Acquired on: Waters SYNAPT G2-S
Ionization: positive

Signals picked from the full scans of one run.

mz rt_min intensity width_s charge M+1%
764.2122 9.94 4.2e2 105 - -
489.0532 9.94 3.5e2 65 - -
195.1125 9.94 3.2e2 28 - -
104.0710 10.00 1.7e3 15 - -
837.2235 10.00 9.6e2 33 1 45
416.0395 10.00 7.1e2 36 - -
477.2967 10.00 4.1e2 161 - -
369.3826 10.00 3.5e2 96 - -
612.1794 10.07 1.7e3 154 - -
245.1021 10.07 1.5e3 15 - -
761.4156 10.07 1.3e3 15 - -
125.0602 10.07 1.2e3 20 - -
375.0630 10.07 1.1e3 15 - -
133.0856 10.07 6.5e2 45 - -
296.2936 10.07 5.6e2 41 - -
317.1737 10.07 5.4e2 32 - -
380.1536 10.07 4.7e2 32 - -
222.1349 10.07 4.5e2 32 - -
280.0950 10.07 3.9e2 60 - -
111.0555 10.13 1.1e3 20 - -
173.1289 10.13 1.1e3 32 - -
186.1076 10.13 9.5e2 28 - -
189.1602 10.13 9.2e2 45 - -
799.2519 10.13 6.9e2 33 - -
230.1391 10.13 6.4e2 28 - -
121.0400 10.13 5.2e2 48 - -
371.2281 10.13 4.8e2 56 - -
781.3923 10.13 4.2e2 17 - -
222.1320 10.13 3.9e2 40 - -
246.1818 10.13 3.9e2 23 - -
134.0717 10.13 3.9e2 15 - -
225.1471 10.13 3.5e2 45 - -
138.0555 10.13 3.2e2 40 - -
538.1621 10.13 3.0e2 73 - -
506.2781 10.13 2.3e2 48 - -
252.1702 10.19 8.2e2 25 - -
241.2352 10.19 7.4e2 32 - -
297.2158 10.19 6.4e2 28 - -
170.1290 10.19 5.9e2 23 - -
139.0503 10.19 5.6e2 40 - -
229.1202 10.19 5.5e2 32 - -
468.3872 10.19 5.2e2 28 - -
251.0454 10.19 4.9e2 33 - -
343.0143 10.19 4.7e2 45 - -
166.0869 10.19 4.2e2 45 - -
204.1138 10.19 4.1e2 20 - -
363.3071 10.19 4.0e2 28 - -
445.2626 10.19 3.6e2 15 - -
187.1089 10.19 3.5e2 25 - -
400.9843 10.19 3.5e2 68 - -
180.1026 10.19 3.4e2 28 - -
139.1228 10.19 2.8e2 89 - -
224.1634 10.19 2.8e2 32 - -
307.0441 10.19 2.6e2 36 - -
221.1162 10.19 2.1e2 25 - -
302.1587 10.27 1.6e3 17 - -
209.1651 10.27 1.4e3 33 - -
156.9621 10.27 1.3e3 28 - -
130.0867 10.27 1.2e3 40 - -
216.0149 10.27 1.1e3 17 - -
721.5011 10.27 1.1e3 28 1 56
209.1530 10.27 1.1e3 28 - -
149.0237 10.27 1.0e3 49 - -
144.0478 10.27 7.5e2 28 - -
205.0354 10.27 7.5e2 20 - -
206.1179 10.27 6.7e2 33 - -
116.0707 10.27 6.5e2 36 - -
417.0345 10.27 6.3e2 23 - -
751.2258 10.27 6.1e2 53 - -
170.9776 10.27 5.3e2 36 - -
177.0036 10.27 4.9e2 17 - -
175.1176 10.27 4.4e2 23 - -
322.2120 10.27 4.1e2 89 - -
801.2520 10.27 3.8e2 36 - -
160.0951 10.27 3.8e2 25 - -
162.9887 10.27 3.7e2 20 - -
166.1599 10.27 2.9e2 45 - -
487.5028 10.27 2.5e2 28 - -
160.9014 10.33 1.4e3 21 - -
145.0974 10.33 8.1e2 68 - -
282.0506 10.33 7.4e2 88 - -
192.8882 10.33 6.8e2 45 - -
194.8859 10.33 5.6e2 40 - -
346.3084 10.33 5.6e2 234 - -
207.0323 10.33 5.5e2 48 - -
415.2550 10.33 4.8e2 28 - -
152.1075 10.33 4.6e2 85 - -
343.2926 10.33 4.4e2 36 - -
210.1122 10.33 4.4e2 17 - -
210.1851 10.33 4.3e2 85 - -
206.1376 10.33 4.0e2 28 - -
127.0735 10.33 3.1e2 36 - -
103.9556 10.41 5.2e2 49 - -
170.1371 10.41 4.4e2 16 - -
556.4396 10.41 4.0e2 72 - -
120.9824 10.41 3.3e2 21 - -
293.1705 10.41 2.7e2 23 - -
356.8536 10.47 1.6e3 20 - -
200.0399 10.47 1.2e3 28 - -
331.2080 10.47 1.0e3 57 - -
